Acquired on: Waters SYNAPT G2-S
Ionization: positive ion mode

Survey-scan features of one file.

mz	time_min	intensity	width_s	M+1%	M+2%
265.133	0.14	2.7e2	9	-	-
191.024	0.16	2.5e2	9	-	-
351.250	0.16	2.3e2	9	-	-
116.975	0.17	5.2e2	7	-	-
428.733	0.17	2.4e2	8	-	-
159.101	0.17	2.3e2	9	-	-
663.458	0.17	2.1e2	8	-	-
297.279	0.21	3.7e2	8	-	-
525.289	0.23	4.8e2	8	-	-
415.276	0.23	2.4e2	8	-	-
164.931	0.23	2.2e2	9	-	-
540.405	0.24	4.1e2	8	-	-
227.127	0.24	2.4e2	7	-	-
247.242	0.26	3.1e2	5	-	-
191.180	0.26	2.3e2	7	-	-
173.082	0.28	2.5e2	5	-	-
179.981	0.28	2.4e2	9	-	-
281.173	0.28	2.3e2	8	-	-
273.168	0.29	4.2e2	12	-	-
389.833	0.36	7.7e3	8	25	-
412.050	0.36	1.2e3	10	-	-
799.274	0.38	8.9e4	8	48	12
489.074	0.38	3.9e4	7	28	12
113.964	0.38	2.8e4	9	6	-
557.062	0.38	1.2e4	7	24	-
131.930	0.38	1.1e4	9	-	-
131.974	0.38	1.1e4	9	-	-
388.139	0.38	1.1e4	8	-	-
255.113	0.38	9.4e3	7	18	-
389.853	0.38	8.4e3	8	-	-
389.700	0.38	8.3e3	7	53	-
201.033	0.38	7.2e3	6	-	-
377.150	0.38	6.5e3	8	28	-
405.144	0.38	6.2e3	8	30	-
389.998	0.38	5.0e3	8	38	-
237.066	0.38	5.0e3	8	-	-
412.107	0.38	4.8e3	6	-	-
389.724	0.38	4.8e3	7	-	-
72.937	0.38	4.7e3	9	-	-
383.105	0.38	4.3e3	5	-	-
